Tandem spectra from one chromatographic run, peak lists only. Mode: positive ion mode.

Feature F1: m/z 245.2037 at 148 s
| Product m/z | rel. int. (%) |
| :-: | :-: |
| 120.1278 | 6 |
| 182.1339 | 18 |
| 200.1449 | 100 |

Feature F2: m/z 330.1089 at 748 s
| Product m/z | rel. int. (%) |
| :-: | :-: |
| 94.0290 | 25 |
| 187.0496 | 100 |
| 205.0607 | 49 |
| 230.7706 | 4 |

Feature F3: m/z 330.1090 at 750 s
| Product m/z | rel. int. (%) |
| :-: | :-: |
| 94.0293 | 32 |
| 110.8667 | 3 |
| 187.0498 | 100 |
| 205.0602 | 47 |

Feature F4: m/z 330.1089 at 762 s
| Product m/z | rel. int. (%) |
| :-: | :-: |
| 85.0952 | 4 |
| 94.0291 | 35 |
| 187.0497 | 100 |
| 205.0602 | 55 |

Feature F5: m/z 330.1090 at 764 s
| Product m/z | rel. int. (%) |
| :-: | :-: |
| 94.0291 | 34 |
| 187.0498 | 100 |
| 205.0600 | 49 |
| 222.0375 | 9 |

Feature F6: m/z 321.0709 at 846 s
| Product m/z | rel. int. (%) |
| :-: | :-: |
| 126.8719 | 6 |
| 128.0321 | 5 |
| 132.1017 | 100 |
| 321.0689 | 86 |

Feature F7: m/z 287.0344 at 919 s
| Product m/z | rel. int. (%) |
| :-: | :-: |
| 96.0600 | 6 |
| 218.0123 | 12 |
| 236.0222 | 100 |
| 254.0322 | 51 |

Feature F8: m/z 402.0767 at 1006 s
| Product m/z | rel. int. (%) |
| :-: | :-: |
| 218.0113 | 12 |
| 236.0222 | 100 |
| 254.0329 | 73 |
| 394.9013 | 5 |

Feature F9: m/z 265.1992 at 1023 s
| Product m/z | rel. int. (%) |
| :-: | :-: |
| 103.1010 | 6 |
| 133.9792 | 6 |
| 158.1645 | 6 |
| 242.0400 | 12 |
| 265.1977 | 100 |

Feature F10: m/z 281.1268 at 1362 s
| Product m/z | rel. int. (%) |
| :-: | :-: |
| 91.8846 | 5 |
| 232.7556 | 4 |
| 263.1824 | 18 |
| 281.1255 | 100 |

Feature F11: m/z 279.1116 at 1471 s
| Product m/z | rel. int. (%) |
| :-: | :-: |
| 51.3163 | 7 |
| 51.8727 | 6 |
| 53.1410 | 6 |
| 57.1674 | 7 |
| 80.7451 | 6 |
| 92.7625 | 8 |
| 99.7197 | 7 |
| 176.3112 | 7 |
| 221.0676 | 16 |
| 279.1102 | 100 |

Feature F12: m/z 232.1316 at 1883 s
| Product m/z | rel. int. (%) |
| :-: | :-: |
| 57.9755 | 4 |
| 82.9205 | 4 |
| 137.9165 | 4 |
| 198.2195 | 4 |
| 232.1304 | 100 |

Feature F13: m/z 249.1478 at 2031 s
| Product m/z | rel. int. (%) |
| :-: | :-: |
| 74.0505 | 6 |
| 119.0855 | 7 |
| 128.9064 | 7 |
| 189.1634 | 30 |
| 249.1453 | 100 |

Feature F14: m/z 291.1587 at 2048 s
| Product m/z | rel. int. (%) |
| :-: | :-: |
| 86.0970 | 41 |
| 132.0806 | 7 |
| 178.0856 | 91 |
| 233.1142 | 4 |
| 291.1555 | 100 |

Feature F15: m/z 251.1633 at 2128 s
| Product m/z | rel. int. (%) |
| :-: | :-: |
| 179.1042 | 23 |
| 193.1196 | 19 |
| 223.1879 | 23 |
| 233.1726 | 33 |
| 251.1606 | 100 |

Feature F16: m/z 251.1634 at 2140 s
| Product m/z | rel. int. (%) |
| :-: | :-: |
| 193.1194 | 46 |
| 223.1877 | 17 |
| 233.1717 | 26 |
| 251.1603 | 100 |

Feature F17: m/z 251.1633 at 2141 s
| Product m/z | rel. int. (%) |
| :-: | :-: |
| 81.9095 | 10 |
| 91.0642 | 9 |
| 193.1196 | 42 |
| 233.1725 | 20 |
| 251.1603 | 100 |

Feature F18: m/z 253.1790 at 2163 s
| Product m/z | rel. int. (%) |
| :-: | :-: |
| 81.0700 | 8 |
| 83.0859 | 10 |
| 93.9402 | 8 |
| 95.0858 | 8 |
| 109.1010 | 9 |
| 123.0802 | 11 |
| 151.0753 | 14 |
| 235.1676 | 9 |
| 235.1879 | 13 |
| 253.1763 | 100 |

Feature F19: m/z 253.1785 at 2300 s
| Product m/z | rel. int. (%) |
| :-: | :-: |
| 56.0490 | 6 |
| 172.1423 | 7 |
| 235.1873 | 39 |
| 253.1763 | 100 |

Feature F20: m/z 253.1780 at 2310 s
| Product m/z | rel. int. (%) |
| :-: | :-: |
| 152.9598 | 7 |
| 235.1879 | 24 |
| 253.1760 | 100 |

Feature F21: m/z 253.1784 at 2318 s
| Product m/z | rel. int. (%) |
| :-: | :-: |
| 53.0391 | 5 |
| 235.1879 | 19 |
| 253.1762 | 100 |

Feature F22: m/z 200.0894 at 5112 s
| Product m/z | rel. int. (%) |
| :-: | :-: |
| 50.1714 | 4 |
| 73.1158 | 5 |
| 89.7137 | 6 |
| 91.8859 | 11 |
| 95.3704 | 5 |
| 132.1018 | 100 |
| 175.3035 | 7 |
| 200.0893 | 43 |

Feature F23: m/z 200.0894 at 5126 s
| Product m/z | rel. int. (%) |
| :-: | :-: |
| 91.8770 | 12 |
| 132.1017 | 100 |
| 149.1954 | 6 |
| 185.9673 | 6 |
| 200.0883 | 33 |

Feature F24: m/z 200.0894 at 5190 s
| Product m/z | rel. int. (%) |
| :-: | :-: |
| 90.9769 | 6 |
| 91.8840 | 12 |
| 132.1016 | 100 |
| 200.0883 | 28 |

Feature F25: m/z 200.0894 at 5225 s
| Product m/z | rel. int. (%) |
| :-: | :-: |
| 58.9667 | 4 |
| 90.9770 | 11 |
| 132.1018 | 100 |
| 200.0887 | 38 |

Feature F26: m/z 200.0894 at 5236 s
| Product m/z | rel. int. (%) |
| :-: | :-: |
| 67.9906 | 5 |
| 98.2474 | 6 |
| 99.5778 | 7 |
| 111.2600 | 6 |
| 118.5380 | 6 |
| 132.1018 | 100 |
| 200.0887 | 34 |

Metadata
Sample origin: Streptomyces coelicolor
MS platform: Diones UltiMate 3000
Preparation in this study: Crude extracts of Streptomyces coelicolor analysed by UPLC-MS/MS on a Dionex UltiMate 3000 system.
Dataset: Streptomyces data August 2019
